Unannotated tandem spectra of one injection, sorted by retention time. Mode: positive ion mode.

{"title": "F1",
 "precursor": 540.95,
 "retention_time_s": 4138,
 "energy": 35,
 "msms": [[326.87,5],[522.77,8],[523.84,2],[534.83,100]]}

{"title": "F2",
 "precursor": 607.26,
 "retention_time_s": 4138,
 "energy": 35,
 "msms": [[607.00,100]]}

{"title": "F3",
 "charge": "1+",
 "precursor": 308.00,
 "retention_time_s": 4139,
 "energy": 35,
 "msms": [[123.90,1],[177.99,1],[188.79,1],[242.89,1],[243.88,1],[248.75,1],[261.77,1],[262.92,1],[266.77,1],[269.89,1],[272.24,1],[279.92,1],[284.69,1],[287.06,1],[289.82,1],[290.92,1],[298.80,1],[307.61,100]]}

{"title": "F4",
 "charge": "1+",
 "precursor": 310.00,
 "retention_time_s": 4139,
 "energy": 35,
 "msms": [[98.86,1],[122.94,1],[184.14,1],[206.88,1],[234.02,1],[246.84,1],[248.84,1],[251.94,1],[264.04,1],[281.80,1],[282.91,1],[283.73,1],[290.73,1],[291.97,1],[292.94,1],[301.00,1],[307.00,1],[309.65,100]]}

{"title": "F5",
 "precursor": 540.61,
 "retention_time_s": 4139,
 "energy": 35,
 "msms": [[326.83,8],[522.79,11],[534.72,100]]}

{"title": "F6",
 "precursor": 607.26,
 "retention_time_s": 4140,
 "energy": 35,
 "msms": [[606.95,100]]}

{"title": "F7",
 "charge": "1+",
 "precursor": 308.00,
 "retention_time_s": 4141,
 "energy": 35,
 "msms": [[265.70,1],[307.68,100]]}

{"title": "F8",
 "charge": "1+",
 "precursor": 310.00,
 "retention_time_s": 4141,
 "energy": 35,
 "msms": [[309.68,100]]}

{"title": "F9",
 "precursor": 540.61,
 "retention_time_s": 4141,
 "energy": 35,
 "msms": [[326.94,9],[522.24,2],[522.88,9],[534.70,100]]}

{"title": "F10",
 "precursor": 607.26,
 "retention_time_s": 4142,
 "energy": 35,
 "msms": [[606.97,100]]}

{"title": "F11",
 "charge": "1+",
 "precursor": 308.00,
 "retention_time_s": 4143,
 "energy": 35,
 "msms": [[108.96,1],[115.92,1],[247.76,1],[255.05,1],[261.98,1],[262.79,1],[266.70,1],[277.90,1],[279.72,1],[290.87,1],[307.66,100]]}

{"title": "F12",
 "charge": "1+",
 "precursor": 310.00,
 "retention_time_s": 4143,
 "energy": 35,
 "msms": [[183.92,1],[184.90,1],[197.91,1],[217.92,1],[251.82,1],[262.72,1],[265.04,1],[266.03,1],[268.82,1],[273.71,1],[281.69,1],[286.09,1],[289.24,1],[291.31,1],[292.18,1],[293.02,1],[293.99,1],[298.14,1],[309.63,100]]}

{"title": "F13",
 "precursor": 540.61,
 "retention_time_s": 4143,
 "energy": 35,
 "msms": [[326.90,8],[522.80,11],[534.65,100],[535.52,3]]}

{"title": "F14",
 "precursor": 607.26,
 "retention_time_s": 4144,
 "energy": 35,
 "msms": [[606.96,100]]}

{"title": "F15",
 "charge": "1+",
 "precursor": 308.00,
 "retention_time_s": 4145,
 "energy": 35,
 "msms": [[154.84,1],[181.09,1],[194.94,1],[205.93,1],[239.96,1],[244.74,1],[249.93,1],[256.87,1],[272.08,1],[277.89,1],[279.75,1],[284.77,1],[287.30,1],[289.73,1],[290.72,1],[296.20,1],[299.28,1],[307.62,100]]}

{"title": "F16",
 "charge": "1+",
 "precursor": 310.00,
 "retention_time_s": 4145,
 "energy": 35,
 "msms": [[221.80,1],[251.88,1],[262.92,1],[263.72,1],[267.71,1],[281.79,1],[290.26,1],[290.92,1],[291.90,1],[293.04,1],[309.64,100]]}

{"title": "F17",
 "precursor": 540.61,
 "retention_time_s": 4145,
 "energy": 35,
 "msms": [[326.86,8],[522.86,9],[534.69,100]]}

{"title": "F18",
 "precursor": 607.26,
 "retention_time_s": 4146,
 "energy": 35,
 "msms": [[606.98,100]]}

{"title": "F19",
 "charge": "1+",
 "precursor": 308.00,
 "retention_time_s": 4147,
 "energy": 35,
 "msms": [[139.99,1],[144.85,1],[155.06,1],[240.18,1],[243.82,1],[244.92,1],[264.13,1],[266.85,1],[271.77,1],[279.77,1],[281.05,1],[284.79,1],[288.09,1],[289.74,1],[290.71,1],[298.89,1],[307.65,100]]}

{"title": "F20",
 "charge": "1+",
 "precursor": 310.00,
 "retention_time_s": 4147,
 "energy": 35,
 "msms": [[243.75,1],[247.20,1],[249.88,1],[268.73,1],[274.09,1],[281.88,1],[283.21,1],[291.96,1],[292.89,1],[309.66,100]]}

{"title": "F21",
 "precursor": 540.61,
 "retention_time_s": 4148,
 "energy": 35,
 "msms": [[326.89,8],[491.17,2],[522.83,9],[534.72,100]]}

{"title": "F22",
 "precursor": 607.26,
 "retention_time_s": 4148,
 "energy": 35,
 "msms": [[607.01,100]]}

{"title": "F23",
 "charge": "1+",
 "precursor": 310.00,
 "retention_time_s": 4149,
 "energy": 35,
 "msms": [[309.67,100]]}

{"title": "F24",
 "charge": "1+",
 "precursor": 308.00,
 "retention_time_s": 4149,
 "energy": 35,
 "msms": [[135.83,1],[193.97,1],[206.97,1],[266.79,1],[272.27,1],[272.94,1],[279.80,1],[284.73,1],[289.92,1],[290.81,1],[291.94,1],[298.30,1],[306.09,1],[307.62,100]]}

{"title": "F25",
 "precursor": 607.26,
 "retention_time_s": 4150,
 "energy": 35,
 "msms": [[606.96,100]]}

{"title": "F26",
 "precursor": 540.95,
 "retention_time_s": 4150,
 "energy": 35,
 "msms": [[326.92,6],[522.82,8],[534.77,100]]}

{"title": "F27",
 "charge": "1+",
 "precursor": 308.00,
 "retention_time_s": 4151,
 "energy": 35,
 "msms": [[307.69,100]]}

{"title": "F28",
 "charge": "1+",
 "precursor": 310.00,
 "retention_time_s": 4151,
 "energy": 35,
 "msms": [[174.99,1],[195.97,1],[213.79,1],[248.94,1],[251.85,1],[268.92,1],[279.78,1],[282.81,1],[286.10,1],[291.20,1],[291.92,1],[292.83,1],[295.69,1],[309.63,100]]}

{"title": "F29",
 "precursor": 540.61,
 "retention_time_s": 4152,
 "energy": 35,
 "msms": [[326.90,8],[522.88,9],[534.73,100]]}

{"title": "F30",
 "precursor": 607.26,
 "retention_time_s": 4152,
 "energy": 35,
 "msms": [[607.01,100]]}

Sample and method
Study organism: Solanum lycopersicum
Mass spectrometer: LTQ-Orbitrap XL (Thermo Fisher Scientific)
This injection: ecotype: Micro-Tom; organism: Solanum lycopersicum; tissue: fruit; dev stage: stage 1 fruit; cultivar: Micro-Tom
Study: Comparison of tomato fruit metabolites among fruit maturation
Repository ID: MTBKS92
